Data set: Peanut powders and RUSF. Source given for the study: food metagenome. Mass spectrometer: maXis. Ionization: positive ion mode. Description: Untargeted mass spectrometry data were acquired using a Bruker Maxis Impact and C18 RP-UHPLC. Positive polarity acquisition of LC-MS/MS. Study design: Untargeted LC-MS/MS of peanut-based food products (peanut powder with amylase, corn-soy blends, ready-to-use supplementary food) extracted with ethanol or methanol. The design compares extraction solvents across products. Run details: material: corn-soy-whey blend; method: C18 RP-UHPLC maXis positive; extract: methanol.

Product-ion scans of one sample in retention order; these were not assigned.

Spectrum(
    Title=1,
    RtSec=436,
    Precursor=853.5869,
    masses=[158.9639,853.5878],
    heights=[5,100]
)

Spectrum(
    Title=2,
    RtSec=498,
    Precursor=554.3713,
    masses=[550.6274,551.6338,552.6473,554.3710],
    heights=[6,39,5,100]
)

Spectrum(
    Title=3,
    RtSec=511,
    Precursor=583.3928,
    masses=[128.9529,583.3926],
    heights=[6,100]
)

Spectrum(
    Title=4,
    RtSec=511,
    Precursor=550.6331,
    masses=[123.0419,550.6297],
    heights=[5,100]
)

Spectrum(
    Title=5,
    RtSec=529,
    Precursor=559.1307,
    masses=[128.9494,301.2141,559.1309],
    heights=[5,19,100]
)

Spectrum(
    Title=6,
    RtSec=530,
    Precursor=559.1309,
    masses=[128.9541,200.9537,559.1324],
    heights=[8,3,100]
)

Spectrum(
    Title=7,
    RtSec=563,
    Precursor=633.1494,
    masses=[90.9783,299.0653,311.2922,329.2442,357.0682,633.1503],
    heights=[3,3,4,4,3,100]
)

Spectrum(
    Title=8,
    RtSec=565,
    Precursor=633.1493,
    masses=[184.8897,226.9512,242.8484,311.2967,329.2415,330.2524,631.4471,633.1512],
    heights=[5,5,7,4,5,4,4,100]
)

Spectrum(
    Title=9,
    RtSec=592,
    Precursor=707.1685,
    masses=[174.9555,184.8888,226.9490,346.7894,707.1694],
    heights=[3,4,5,3,100]
)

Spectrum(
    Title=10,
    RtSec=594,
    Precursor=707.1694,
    masses=[200.9517,237.1086,244.8463,251.0910,252.8688,342.7763,355.0666,446.7066,705.4911,707.1691],
    heights=[8,4,5,5,5,4,5,4,5,100]
)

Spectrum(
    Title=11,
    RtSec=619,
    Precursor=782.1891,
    masses=[184.8882,216.9206,782.1915],
    heights=[9,10,100]
)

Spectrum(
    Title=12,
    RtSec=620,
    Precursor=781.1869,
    masses=[216.9220,226.9509,242.8545,781.1885],
    heights=[6,8,4,100]
)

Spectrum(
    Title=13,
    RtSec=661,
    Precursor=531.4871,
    masses=[90.9769,123.0432,158.9628,184.8884,195.0970,200.9548,216.9219,226.9502,365.2042,529.3721,529.4202,531.4861],
    heights=[5,2,11,2,1,3,1,8,1,2,3,100]
)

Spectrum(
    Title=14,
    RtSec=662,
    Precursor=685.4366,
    masses=[80.9469,123.0416,158.9626,216.9233,218.9249,226.9468,268.9629,683.4298,685.4330],
    heights=[6,5,15,28,12,19,5,5,100]
)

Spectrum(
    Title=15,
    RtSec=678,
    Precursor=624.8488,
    masses=[216.9223,226.9506,477.9931,540.0066,558.0222,622.0291,623.0290],
    heights=[9,10,7,14,5,100,20]
)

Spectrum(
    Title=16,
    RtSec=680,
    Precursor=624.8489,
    masses=[158.9635,216.9237,226.9515,393.9700,415.9787,477.9820,540.0071,622.0287,623.0329],
    heights=[7,9,10,5,4,5,15,100,16]
)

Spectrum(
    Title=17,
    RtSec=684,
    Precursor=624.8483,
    masses=[216.9220,226.9496,540.0084,622.0289,623.0334],
    heights=[5,9,12,100,17]
)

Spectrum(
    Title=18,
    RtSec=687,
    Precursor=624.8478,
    masses=[158.9633,216.9231,226.9516,540.0017,622.0282,623.0308],
    heights=[5,5,11,9,100,12]
)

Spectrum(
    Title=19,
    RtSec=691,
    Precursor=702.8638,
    masses=[90.9785,158.9633,159.9672,200.9544,216.9207,226.9507,294.9372,362.9281],
    heights=[8,25,4,6,11,100,6,16]
)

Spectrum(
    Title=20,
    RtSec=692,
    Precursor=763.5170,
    masses=[101.0707,102.0738,158.9639,181.0841,200.9519,216.9230,218.9193,226.9504,228.9573,294.9402,352.8971,354.8933,420.8835,695.4338],
    heights=[100,6,19,4,28,51,12,85,5,5,11,5,10,4]
)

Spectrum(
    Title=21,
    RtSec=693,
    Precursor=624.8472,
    masses=[216.9229,226.9510,540.0057,622.0281,623.0297],
    heights=[6,13,12,100,14]
)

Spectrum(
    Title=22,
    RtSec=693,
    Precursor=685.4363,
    masses=[226.9510,685.4355],
    heights=[1,100]
)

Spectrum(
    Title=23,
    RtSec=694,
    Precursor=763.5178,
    masses=[101.0704,158.9624,200.9516,216.9244,218.9198,226.9505,352.8973,354.8926,362.9261,420.8837],
    heights=[100,10,7,14,7,49,10,5,10,5]
)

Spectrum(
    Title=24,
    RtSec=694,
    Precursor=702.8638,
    masses=[90.9783,158.9625,216.9229,226.9510,243.9388,362.9248,495.2668,607.3865,663.4532,701.3464],
    heights=[5,17,6,100,5,19,5,4,5,5]
)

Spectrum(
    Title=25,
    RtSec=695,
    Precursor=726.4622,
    masses=[685.4360,686.4401,687.4438],
    heights=[100,47,11]
)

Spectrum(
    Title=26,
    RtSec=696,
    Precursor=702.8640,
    masses=[90.9748,158.9647,200.9527,216.9238,226.9503,362.9271],
    heights=[7,16,6,13,100,15]
)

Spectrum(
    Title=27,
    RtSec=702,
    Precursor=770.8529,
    masses=[90.9757,158.9634,200.9516,216.9230,226.9509,294.9369,362.9251,430.9170],
    heights=[5,31,6,6,100,7,18,8]
)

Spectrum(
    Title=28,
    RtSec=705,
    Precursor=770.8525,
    masses=[90.9758,158.9632,216.9241,226.9500,227.9590,294.9375,362.9236,430.9135],
    heights=[11,12,6,100,5,7,21,9]
)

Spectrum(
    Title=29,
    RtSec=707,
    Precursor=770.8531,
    masses=[158.9630,200.9529,216.9225,226.9510,227.9549,294.9394,362.9278,430.9152],
    heights=[27,6,8,100,5,9,17,13]
)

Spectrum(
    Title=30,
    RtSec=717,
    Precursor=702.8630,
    masses=[90.9764,158.9622,226.9514,227.9539,294.9399,362.9259,430.9104],
    heights=[11,15,100,5,5,11,7]
)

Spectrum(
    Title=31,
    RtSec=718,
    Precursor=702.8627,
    masses=[90.9765,158.9624,226.9513,227.9526,294.9421,362.9244,430.9136],
    heights=[8,28,100,5,6,10,5]
)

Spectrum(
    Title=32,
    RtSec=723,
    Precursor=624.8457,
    masses=[158.9635,200.9514,216.9222,218.9180,226.9500,477.9888,540.0089,622.0283,623.0296],
    heights=[7,5,6,4,11,5,12,100,15]
)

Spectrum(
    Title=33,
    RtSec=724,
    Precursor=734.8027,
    masses=[90.9757,158.9625,200.9529,216.9216,226.9517,227.9542,270.9801,294.9432,362.9238],
    heights=[6,23,6,6,100,9,7,9,13]
)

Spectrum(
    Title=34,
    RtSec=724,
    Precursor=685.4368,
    masses=[80.9483,90.9764,107.9668,158.9648,197.0829,209.0772,216.9224,218.9188,226.9502,227.9579,243.9395,348.9883,683.6360,685.4365],
    heights=[2,6,3,5,1,2,4,2,10,2,2,2,2,100]
)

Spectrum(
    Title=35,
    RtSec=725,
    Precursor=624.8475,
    masses=[158.9631,216.9208,226.9524,540.0111,622.0298,623.0323],
    heights=[8,10,17,11,100,17]
)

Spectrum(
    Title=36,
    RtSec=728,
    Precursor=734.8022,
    masses=[90.9757,158.9641,200.9505,226.9518,243.9417,286.0769,311.0073,343.2213,352.9037,362.9242,498.9063,628.0862],
    heights=[9,42,7,100,9,5,5,5,5,17,5,5]
)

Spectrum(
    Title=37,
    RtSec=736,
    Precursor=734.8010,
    masses=[90.9746,158.9642,200.9543,216.9228,226.9503,270.9796,294.9461,362.9248,430.9141],
    heights=[9,30,4,6,100,7,7,11,4]
)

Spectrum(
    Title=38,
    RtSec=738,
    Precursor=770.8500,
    masses=[90.9755,158.9636,226.9515,294.9366,362.9254,430.9134],
    heights=[5,20,100,10,24,11]
)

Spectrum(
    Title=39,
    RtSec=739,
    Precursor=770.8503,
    masses=[158.9634,226.9512,227.9559,294.9383,362.9229,430.9142],
    heights=[21,100,5,7,19,13]
)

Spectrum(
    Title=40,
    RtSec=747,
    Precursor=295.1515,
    masses=[90.9765,158.9644,179.0685,195.0967,226.9530,235.0906,236.0990,237.1082,295.1487],
    heights=[100,22,16,4,10,5,4,18,8]
)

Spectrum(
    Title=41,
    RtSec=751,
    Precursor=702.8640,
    masses=[90.9764,158.9635,226.9506,362.9256,430.9101],
    heights=[7,20,100,13,4]
)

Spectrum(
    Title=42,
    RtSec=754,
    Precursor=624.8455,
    masses=[158.9657,200.9521,216.9243,226.9505,477.9875,540.0042,622.0281,623.0290],
    heights=[8,4,7,14,4,10,100,14]
)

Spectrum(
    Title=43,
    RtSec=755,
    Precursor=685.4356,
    masses=[158.9646,216.9262,226.9506,343.2243,362.9319,481.2650,683.3647,683.6226,685.4360],
    heights=[5,4,7,3,2,2,2,2,100]
)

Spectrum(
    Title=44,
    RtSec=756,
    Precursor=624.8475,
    masses=[158.9638,216.9204,226.9513,477.9909,540.0052,622.0291,623.0322],
    heights=[9,9,13,7,12,100,22]
)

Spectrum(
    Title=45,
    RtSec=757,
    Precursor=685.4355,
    masses=[158.9622,193.0831,226.9511,243.9390,683.4319,685.4360],
    heights=[7,2,14,3,3,100]
)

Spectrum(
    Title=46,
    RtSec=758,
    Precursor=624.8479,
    masses=[158.9642,216.9223,226.9510,540.0082,622.0267,623.0327],
    heights=[5,6,17,12,100,15]
)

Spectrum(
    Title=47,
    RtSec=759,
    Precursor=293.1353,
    masses=[90.9765,158.9645,179.0672,195.1000,226.9507,237.1100],
    heights=[100,26,18,4,5,20]
)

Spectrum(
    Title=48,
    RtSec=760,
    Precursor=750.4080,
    masses=[158.9639,200.9504,205.0446,216.9220,226.9510,243.9421,284.9057,362.9265,709.3793,710.3831,711.3156,711.3868,712.3818,747.5739],
    heights=[11,4,5,8,37,6,5,10,100,44,5,47,14,4]
)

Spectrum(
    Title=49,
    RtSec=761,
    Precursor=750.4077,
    masses=[123.0420,158.9625,226.9515,243.9415,709.3087,709.3822,710.3873,711.3813,712.3779],
    heights=[4,8,38,5,4,100,41,48,13]
)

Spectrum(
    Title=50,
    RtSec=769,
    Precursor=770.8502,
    masses=[90.9785,158.9631,226.9512,227.9536,362.9257,430.9144],
    heights=[5,21,100,4,25,12]
)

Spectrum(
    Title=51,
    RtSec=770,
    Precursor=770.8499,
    masses=[90.9763,158.9637,226.9512,294.9377,362.9243,430.9123],
    heights=[6,9,100,7,27,13]
)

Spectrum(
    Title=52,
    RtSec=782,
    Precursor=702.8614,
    masses=[90.9770,158.9641,200.9537,216.9223,226.9506,227.9534,228.9526,294.9413,362.9241,430.9122],
    heights=[6,29,8,7,100,5,6,5,13,5]
)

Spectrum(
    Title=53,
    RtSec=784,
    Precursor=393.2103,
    masses=[90.9764,153.0520,209.0768,226.9511,277.1439,391.1979,393.2093],
    heights=[4,4,4,4,4,13,100]
)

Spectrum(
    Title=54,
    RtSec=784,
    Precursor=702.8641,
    masses=[90.9781,158.9658,200.9513,216.9234,226.9502,243.9423,294.9354,311.1400,362.9230,371.1671,430.9160,700.4230],
    heights=[12,24,12,12,100,6,16,5,14,5,8,5]
)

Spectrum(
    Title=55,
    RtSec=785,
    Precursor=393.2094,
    masses=[90.9774,158.9639,191.0290,226.9489,335.1833,391.1982,393.2102],
    heights=[11,3,3,3,5,8,100]
)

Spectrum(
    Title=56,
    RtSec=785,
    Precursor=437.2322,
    masses=[80.9476,90.9771,107.9659,158.9611,162.9981,184.8894,216.9236,237.1072,252.8760,371.1651,435.2217,435.2751,437.2340],
    heights=[5,6,5,5,4,15,10,4,5,10,12,5,100]
)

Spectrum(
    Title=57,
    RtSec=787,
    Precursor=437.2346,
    masses=[80.9483,158.9644,184.8870,216.9175,252.8758,371.1596,437.2344],
    heights=[4,4,19,4,7,6,100]
)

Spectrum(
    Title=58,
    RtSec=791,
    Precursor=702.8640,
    masses=[158.9632,226.9510,294.9369,362.9257,430.9128],
    heights=[20,100,5,15,6]
)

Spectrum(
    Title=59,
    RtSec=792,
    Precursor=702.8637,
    masses=[90.9763,158.9634,226.9509,280.8982,362.9251],
    heights=[7,22,100,4,10]
)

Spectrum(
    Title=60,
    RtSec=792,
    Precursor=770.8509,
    masses=[90.9770,158.9645,200.9486,226.9514,238.9081,280.8906,282.8888,362.9248,430.9095,432.8516],
    heights=[4,25,5,100,6,9,6,20,8,4]
)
